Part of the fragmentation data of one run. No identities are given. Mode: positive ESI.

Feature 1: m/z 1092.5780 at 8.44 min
strong (>30%): 560.2613 561.2697
medium (5-30%): 1075.5594 376.1860 261.1242 538.2836 1076.5570 601.2588 562.2668 1077.5634 454.1814 714.3441 462.2679 440.2472 377.1923 576.3463 1075.4740 244.1289
weak (<5%): 715.3531 602.2672 337.2523 575.2512

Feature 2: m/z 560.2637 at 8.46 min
strong (>30%): 560.2612
weak (<5%): 120.0803 455.2571 426.1486 183.1527 209.1113 231.0884 263.1405 301.1609 195.1197 167.1183 244.1062 303.0939 188.0570 124.0855 358.2044 227.0993 218.1465 181.0975 119.0762 299.2595 306.1382

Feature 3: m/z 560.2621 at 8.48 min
strong (>30%): 560.2640
weak (<5%): 337.2542 229.1529 299.2567 263.1476 233.1586 285.1326 220.1024 360.1878 326.1381 375.2332 241.0875 299.2008 226.1228 229.0926 480.2844 330.2127 297.0903 131.0925 185.0830 187.0696 343.1889

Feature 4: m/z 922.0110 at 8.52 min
strong (>30%): 922.0120
medium (5-30%): 560.2563 462.2676 229.1566 561.2669 562.2528 538.2740
weak (<5%): 335.1301 244.1266 245.1068 195.1088 326.2151 521.2789 230.1178 376.1786 518.3235 600.2495 223.1039 479.3000 267.0866 558.2402 565.3222

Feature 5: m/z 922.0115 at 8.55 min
strong (>30%): 922.0147
medium (5-30%): 560.2593 538.2903 561.2620 789.9830 413.2662 539.2776 229.1541
weak (<5%): 227.1723 480.2818 462.2744 521.2758 472.3145 184.0733 473.3228 567.2254 244.1218 520.2638 918.3774 462.2020 548.2847 344.1864

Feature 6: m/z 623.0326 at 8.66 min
strong (>30%): 623.0328 540.0049 477.9901 558.0168
medium (5-30%): 455.9869 393.9702 475.9926 415.9717 413.9761 541.0092 351.9591 331.9536 457.9845 289.9404 478.9853 353.9559
weak (<5%): 287.9464 269.9377 329.9550 311.9433 559.0174 411.9792

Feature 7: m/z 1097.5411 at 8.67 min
strong (>30%): 1097.5426 560.2643 561.2689
medium (5-30%): 1077.5421 562.2545 538.2861 1076.5334 462.2668 539.2791 480.2758 440.2280 520.2728 563.2597 434.1744 540.2789 568.2664
weak (<5%): 541.1865 1031.6064 228.1390 337.2419 580.2636 229.1532

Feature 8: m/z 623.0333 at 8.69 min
strong (>30%): 623.0325 540.0060 477.9884 558.0170
medium (5-30%): 475.9930 393.9692 455.9855 413.9757 415.9730 331.9551 351.9590 541.0089 289.9437 353.9531 457.9831 352.9453
weak (<5%): 287.9457 329.9581 290.9255 478.9880 395.9652 559.0193

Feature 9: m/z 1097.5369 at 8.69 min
strong (>30%): 560.2626 1097.5410 561.2648
medium (5-30%): 562.2719 538.2770 1076.5658 1077.5612 462.2672 344.1880 498.2883 244.1363 559.2448
weak (<5%): 622.0121 1095.5033 230.1130 245.0789 501.2016 560.1603 584.2021 520.2666 649.3064 337.2674

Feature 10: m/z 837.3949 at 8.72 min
strong (>30%): 560.2612
medium (5-30%): 561.2615 562.2569 462.2672 538.2863 413.2576
weak (<5%): 690.3264 577.3372 480.2823 502.2566 342.1700 136.0785 342.1003 325.0908 395.2610 583.3163 398.1721 285.1218 553.2430 414.1616 137.0768 387.1778

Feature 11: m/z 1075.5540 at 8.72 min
strong (>30%): 560.2651 561.2678
medium (5-30%): 538.2833 562.2608 540.2792 539.2881 395.2500 520.2666
weak (<5%): 563.2650 499.2958 542.2404 480.2759 723.3353 498.2873 522.2588 405.2495 413.2657 1057.5430 116.0747 462.2773 373.1686 520.1943

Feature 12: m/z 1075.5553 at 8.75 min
strong (>30%): 560.2638
medium (5-30%): 561.2651 538.2819 1075.5499 539.2853 562.2554
weak (<5%): 245.1123 521.2790 542.2778 413.2732 229.1517 462.2578 1058.5551 428.2140 463.2649 657.2759 1055.5537 563.2570 562.1558 370.1849 443.2079 498.2959

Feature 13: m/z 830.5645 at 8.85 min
strong (>30%): 337.2523 560.2622 440.2887 561.2671 776.5354 338.2631
medium (5-30%): 777.5300 522.3267 462.2742 441.2866 209.1310 422.2697 229.1539 538.2870 562.2552 213.1600 319.2352 523.3388 227.1833 464.2659 778.5302 211.1487

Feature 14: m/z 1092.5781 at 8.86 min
strong (>30%): 560.2624
medium (5-30%): 561.2679 1075.5592 376.1848 538.2789 1076.5665 540.2858 577.3492 454.1890 462.2755
weak (<5%): 562.2735 344.1800 576.2632 1077.5280 377.1859 262.1275 244.1267 233.1293 261.1192 563.2595 520.2418 309.1062

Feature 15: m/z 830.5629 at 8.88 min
strong (>30%): 560.2611 337.2533 776.5314 440.2875 338.2534
medium (5-30%): 561.2643 229.1565 462.2661 522.3243 777.5458 441.2901 523.3276 213.1615 255.1718 319.2385 211.1468 562.2634 227.1357 422.2791 227.1803 538.2598 184.0753

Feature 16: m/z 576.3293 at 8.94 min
strong (>30%): 462.2683 337.2523 463.2703
medium (5-30%): 319.2367 208.0658 338.2513 126.0232 227.1443 213.1601 235.1416 320.2389 145.1099 480.2664 251.1473 574.4983 211.1437 271.1042 178.1325 576.3344 215.1370 231.1095 241.2007

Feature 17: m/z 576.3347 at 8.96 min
strong (>30%): 462.2662 337.2544 319.2406 227.1420
medium (5-30%): 463.2723 208.0640 223.1577 338.2537 229.1610 352.1623 211.1493 126.0242 197.1374 178.1323 480.2793 223.1095 227.1832 138.0656 183.1465 213.1074 225.1661 110.0703

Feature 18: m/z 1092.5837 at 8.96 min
strong (>30%): 560.2643
medium (5-30%): 1075.5649 561.2616 1076.5618 538.2826 376.1913 573.2650 577.3403 377.1914 562.2770
weak (<5%): 539.2861 454.1868 261.1176 462.2613 563.2821 601.2591 337.2525 562.2382 576.3423 714.3192 525.1539 453.2430

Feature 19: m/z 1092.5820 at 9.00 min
strong (>30%): 560.2618
medium (5-30%): 561.2626 1075.5441 376.1826 562.2633 538.2787 1077.5750
weak (<5%): 1057.5609 539.2803 560.1906 576.2713 714.3413 1076.5482 463.2717 439.1791 542.2686 498.2988 715.3380 244.1221 576.3562 583.3170 454.1890

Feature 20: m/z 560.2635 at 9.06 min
strong (>30%): 560.2629
weak (<5%): 195.1120 155.0815 540.2898 217.1297 230.1589 299.2584 169.0608 112.0806 312.1316 285.1223 429.1417 229.1596 517.2528 121.0859 127.0890 393.2048 387.1958 217.0994 243.0820 402.2230 294.1543

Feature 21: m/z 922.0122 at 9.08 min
strong (>30%): 922.0133 560.2587
medium (5-30%): 561.2701
weak (<5%): 538.2776 520.2725 413.2662 462.2595 562.2615 485.2578 363.1189 789.9822 920.4108 327.3390 320.1543 136.0764 438.9833 230.1132 456.2362 239.1723 520.1811 437.1903 597.4080

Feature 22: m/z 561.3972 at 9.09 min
strong (>30%): 561.3972
weak (<5%): 310.3036 559.5182 282.2823 120.0822 455.2641 559.3685 342.1930 245.1288 393.2140 231.0777 277.2083 517.2526 185.0728 249.0646 263.1394 504.2563 126.0968

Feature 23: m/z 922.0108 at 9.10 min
strong (>30%): 922.0125 560.2656
medium (5-30%): 561.2643 502.2505 562.2730 462.2727 337.2537 343.1796 504.2638
weak (<5%): 244.1275 326.2222 103.1293 137.0811 101.0777 413.2649 789.9912 409.2101 541.3589 215.1418 395.2337 563.2532 382.1666

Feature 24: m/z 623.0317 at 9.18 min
strong (>30%): 540.0070 623.0329 477.9886 558.0182
medium (5-30%): 475.9937 393.9709 455.9862 415.9731 413.9770 541.0065 331.9522 351.9611 289.9464 457.9833 287.9477
weak (<5%): 353.9582 373.9651 329.9591 559.0206 478.9854 395.9630 290.9245

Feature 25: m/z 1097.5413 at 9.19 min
strong (>30%): 1097.5443 560.2598 561.2639
medium (5-30%): 562.2664 538.2815 1077.5643 594.3191 1076.5642
weak (<5%): 1057.5554 675.2934 539.2705 563.2702 572.1182 502.2553 463.2659 580.1979 316.1653 538.2068 668.2770 1095.5353 1075.5808 425.2454

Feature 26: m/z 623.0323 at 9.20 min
strong (>30%): 540.0071 623.0328 477.9898
medium (5-30%): 558.0173 475.9933 393.9700 455.9880 331.9528 413.9763 415.9717 541.0079 351.9631 289.9442
weak (<5%): 274.9320 559.0176 395.9683 478.9917 371.9694 353.9538 457.9789 333.9492 373.9692

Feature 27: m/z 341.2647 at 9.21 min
strong (>30%): 341.2646
medium (5-30%): 193.0977 165.1057
weak (<5%): 100.0254 97.0664 211.1107 123.0524 165.0465 178.0583 194.1017 298.1508 139.1182 110.0229 295.1769 248.1296

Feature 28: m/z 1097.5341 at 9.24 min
strong (>30%): 560.2655 1097.5450 561.2688
medium (5-30%): 562.2608 538.2797 1075.5469 1076.5455 480.2876 563.2591 463.2867 462.2537 520.2737 594.3318 1077.5660 1078.5414 540.2770 576.2394 543.2391 369.1749
weak (<5%): 226.1146 432.1551 551.2435

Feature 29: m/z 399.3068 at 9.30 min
strong (>30%): 399.3077
medium (5-30%): 291.1748 336.2278
weak (<5%): 224.0845 112.0793 154.1344 191.1892 194.0794 195.0742 397.2048 247.9360 164.1072 213.1089 251.1331

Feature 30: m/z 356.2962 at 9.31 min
strong (>30%): 133.0676 101.0462 244.1268 115.0574 117.0352 147.0908 97.0654 315.2634 244.1789
medium (5-30%): 310.2079 239.0501 273.0998 111.1153 119.0543 135.0747 163.0849 221.1873 253.1718 237.1255 145.0773

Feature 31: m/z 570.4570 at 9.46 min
strong (>30%): 133.0876 177.1133 371.2277
medium (5-30%): 175.0935 284.2876 134.0913 283.2840 213.0930 310.3088 365.1997 283.1748 311.3084 327.1981 282.2913 214.0698
weak (<5%): 299.1138 173.0650 195.1237 259.0811 570.4531 126.0567 187.0746

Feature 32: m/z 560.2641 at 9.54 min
strong (>30%): 560.2637
weak (<5%): 199.1474 263.1427 337.2712 246.1296 120.0824 398.2390 517.2652 356.2694 251.1251 518.2886 213.0421 346.9858 501.1985 129.0956 126.0246 159.0929 319.1491 223.0558 183.0961 144.0629 145.0509

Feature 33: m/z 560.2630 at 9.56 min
strong (>30%): 560.2619
weak (<5%): 229.1527 403.2372 365.2617 517.2725 126.0210 361.1898 360.1945 390.1506 330.1425 199.0945 302.1526 541.9443 114.0433 297.0754 307.1241 213.0742 322.3124 298.1724 543.4974 304.0751

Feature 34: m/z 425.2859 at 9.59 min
strong (>30%): 425.2855
medium (5-30%): 324.3316 423.2450
weak (<5%): 109.1077 310.3462 224.1287 171.0159 381.2847 197.1011 160.0396 126.0554 147.1174 270.1468 127.1041 219.0559 396.2094 245.0948 107.0625 182.0909 198.0843 272.1124 249.0228

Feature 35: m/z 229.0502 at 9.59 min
strong (>30%): 183.0912
medium (5-30%): 107.0648 184.0956 147.0803 164.1057 187.0972 214.1141 155.0676 142.0637 167.0693 212.1156 127.0379 172.0862 167.0229 189.1140 227.1360
weak (<5%): 158.0892 181.0993

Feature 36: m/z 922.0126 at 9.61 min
strong (>30%): 922.0140
medium (5-30%): 560.2578 561.2601 401.2008
weak (<5%): 538.2861 790.0547 211.1554 147.0061 244.1323 326.2041 416.1617 400.1690 338.1766 520.2558 494.1734 147.1145 133.9974 424.3244

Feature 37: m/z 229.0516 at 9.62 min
strong (>30%): 183.0914
medium (5-30%): 184.0941 148.0849 155.0612 133.0800 164.9952 142.0646 183.0571 131.0625 189.1121 171.0708 211.0926 190.1126 140.0365 191.1228 143.0684 151.0907 166.9878 136.1185 129.0710

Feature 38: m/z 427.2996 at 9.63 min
strong (>30%): 427.3028
medium (5-30%): 425.2857 324.3216 171.0205
weak (<5%): 166.0877 112.0831 280.1150 124.0035 265.0961 261.1451 425.2429 107.0792 382.1613 185.0828 311.1058 325.3410 329.1664 169.0395 194.1686 155.0288 295.0922 305.1187

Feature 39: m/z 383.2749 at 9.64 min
strong (>30%): 383.2738 381.2820 263.1009 336.2255 234.1111 291.1702
medium (5-30%): 112.0777 126.0916 293.1876 337.2285 206.1173 157.1382 279.1694 208.1042 292.1710 121.0993 296.1575 193.1356 319.1635 180.0982 207.1199 127.0932

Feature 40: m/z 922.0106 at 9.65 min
strong (>30%): 922.0128
medium (5-30%): 560.2618 538.2764 561.2569 562.2595 401.1998
weak (<5%): 520.3074 298.0913 708.2559 244.1374 415.1176 183.1527 215.1345 247.1286 404.1759

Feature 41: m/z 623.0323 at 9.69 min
strong (>30%): 540.0065 623.0325 477.9900 558.0165
medium (5-30%): 475.9937 455.9880 393.9695 415.9728 541.0089 413.9773 351.9593 331.9547 457.9833 289.9443 559.0195 395.9686
weak (<5%): 478.9907 333.9493 287.9470 373.9643 311.9467 329.9597

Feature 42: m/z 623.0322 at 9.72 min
strong (>30%): 540.0060 623.0330 477.9890 558.0167
medium (5-30%): 455.9859 393.9706 475.9914 415.9736 413.9759 541.0068 331.9537 457.9831 351.9593 289.9433 290.9281
weak (<5%): 353.9555 478.9917 333.9489 291.9389 559.0223 329.9595 395.9687

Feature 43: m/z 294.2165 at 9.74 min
strong (>30%): 249.1571 294.2157 221.1630
medium (5-30%): 193.1317 137.0709 125.0735 247.1396 248.1475 250.1527 122.0621 134.1005 165.0694 174.1031 219.1452 222.1684 238.1025 120.0857 209.1164 171.1205 163.0994 138.0732 164.1040

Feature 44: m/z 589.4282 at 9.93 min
strong (>30%): 589.4254 587.5486
weak (<5%): 310.3108 213.1245 587.3967 446.2299 313.1208 235.1073 275.1151 262.0479 226.0923 296.0377 128.1118 281.0658

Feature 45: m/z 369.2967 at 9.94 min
strong (>30%): 369.2961
medium (5-30%): 222.0591
weak (<5%): 367.2712 237.0900 323.1211 126.0936 322.2102 259.0912 262.0453 325.3601 251.1259 326.0371 337.1774

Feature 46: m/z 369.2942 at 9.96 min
strong (>30%): 369.2974
medium (5-30%): 350.2446 280.1747 324.1269 237.1157 123.1241 229.0587 181.0732
weak (<5%): 231.0294 308.7004 249.0584 321.1591 215.0678 116.0225 149.0561 194.1109 254.9472 322.1786 299.1569

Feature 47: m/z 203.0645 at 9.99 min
strong (>30%): 203.0627
medium (5-30%): 188.0379 145.0776 170.0874 147.0623 163.0320 96.0499 164.0320 122.0737 98.1017 156.1721 119.0581 104.0535
weak (<5%): 158.0586 175.1054 135.0905 189.0362

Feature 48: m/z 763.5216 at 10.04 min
strong (>30%): 101.0736 560.2607
medium (5-30%): 102.0934 184.0728 561.2728 538.2775 462.2653 102.0743 295.1294 402.1249 450.1599 345.1839 560.1459 358.0589 354.1639 252.0731

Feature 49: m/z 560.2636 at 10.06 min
strong (>30%): 560.2624
weak (<5%): 123.0564 265.0158 203.0678 462.2665 430.1747 295.1233 229.1609 558.2937 308.3048 169.0825 244.1234 558.2449 266.1634 444.2512 211.1113

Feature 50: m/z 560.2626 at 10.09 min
strong (>30%): 560.2625
weak (<5%): 237.1002 213.0606 307.1252 517.2718 266.1201 226.0419 229.0512 283.0107 328.1229 96.0510 128.0717 271.0912 158.1465 183.1033 203.1021 209.1323

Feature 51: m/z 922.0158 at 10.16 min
strong (>30%): 922.0081
medium (5-30%): 560.2476 401.2126 211.1416 572.2574 173.0830 538.3046 895.4097 230.1172 650.9789 229.1520 535.1805

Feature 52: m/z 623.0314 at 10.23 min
strong (>30%): 540.0057 623.0321 477.9878 558.0160
medium (5-30%): 393.9699 475.9932 455.9862 331.9547 413.9758 415.9715 541.0074 351.9590 559.0191 287.9465 478.9907 289.9416 290.9284 395.9647 373.9641
weak (<5%): 125.9919 416.9503 353.9543

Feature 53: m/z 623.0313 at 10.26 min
strong (>30%): 540.0049 623.0331 477.9897 558.0159
medium (5-30%): 475.9920 393.9716 455.9864 415.9713 331.9547 413.9761 351.9594 289.9425 541.0105 457.9814 290.9312 478.9953
weak (<5%): 353.9574 291.9386 329.9608 269.9360 125.9928 287.9475

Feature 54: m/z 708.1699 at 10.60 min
strong (>30%): 708.1681
medium (5-30%): 357.0648 285.0111 361.0253 301.0560 705.3443 706.3511 225.0598 299.0553 355.0625 358.0742 576.3008 359.0724 302.0565 431.0897 375.0844 359.0315 300.0855 227.0418 294.1384 304.0176 270.9551

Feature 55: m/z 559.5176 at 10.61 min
strong (>30%): 559.5164
weak (<5%): 184.0736 517.2706 185.0571 166.0675 286.1088 147.0117 176.0668 233.0335 215.1427 245.1865 519.2422 522.2877 463.2022 214.0112 263.1320 557.5993

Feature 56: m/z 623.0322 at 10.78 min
strong (>30%): 540.0058 623.0332 558.0180
medium (5-30%): 477.9889 393.9679 455.9863 475.9991 415.9719 413.9723 541.0078 331.9565 457.9831 351.9603 333.9443 416.9573 290.9240 476.9920 289.9445 478.9966
weak (<5%): 309.9514 391.9743 559.0267

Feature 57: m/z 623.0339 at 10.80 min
strong (>30%): 623.0306 540.0066 477.9898 558.0156 393.9696
medium (5-30%): 475.9958 413.9756 455.9860 415.9720 351.9586 541.0056 331.9561 289.9386 352.9418 353.9575 457.9809 309.9568 290.9311 478.9882 395.9695 329.9594 204.9694

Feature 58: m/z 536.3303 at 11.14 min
strong (>30%): 282.2786
medium (5-30%): 309.1041 253.0426 365.1640 299.3052 283.2800 499.2733 281.2946 147.1174
weak (<5%): 383.1753 310.0881 366.1714 309.3455 133.9832 309.1727 291.0761 254.0416 517.2457 391.2150 254.2358 119.0823 300.3045

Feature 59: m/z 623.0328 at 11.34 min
strong (>30%): 623.0305 540.0066 477.9903 393.9699 558.0139
medium (5-30%): 455.9881 413.9788 415.9826 331.9477 476.0066 311.9477 353.9464 352.9366 351.9669 475.9503 288.9329 541.0109 285.9678 494.0018 457.9815 287.9577 416.9716

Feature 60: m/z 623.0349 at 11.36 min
strong (>30%): 540.0086 623.0350 455.9864 393.9681
medium (5-30%): 558.0135 477.9836 475.9914 413.9754 415.9717 541.0020 333.9451 351.9551 287.9442 204.9740 290.0200 331.9561 391.9770 274.9242 478.9733 457.9788 289.9325 291.9331

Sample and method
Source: Cutibacterium acnes
Acquired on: maXis
Study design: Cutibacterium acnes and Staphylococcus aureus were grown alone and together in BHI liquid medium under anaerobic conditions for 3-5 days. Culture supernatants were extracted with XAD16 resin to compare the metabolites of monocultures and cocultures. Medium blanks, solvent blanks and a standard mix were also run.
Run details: treatment: monoculture; setting: anaerobic culture; medium: BHI liquid medium; strain: KPA171202; method: C18 reversed phase, ESI positive, maXis Q-TOF; material: culture supernatant XAD16 extract
Data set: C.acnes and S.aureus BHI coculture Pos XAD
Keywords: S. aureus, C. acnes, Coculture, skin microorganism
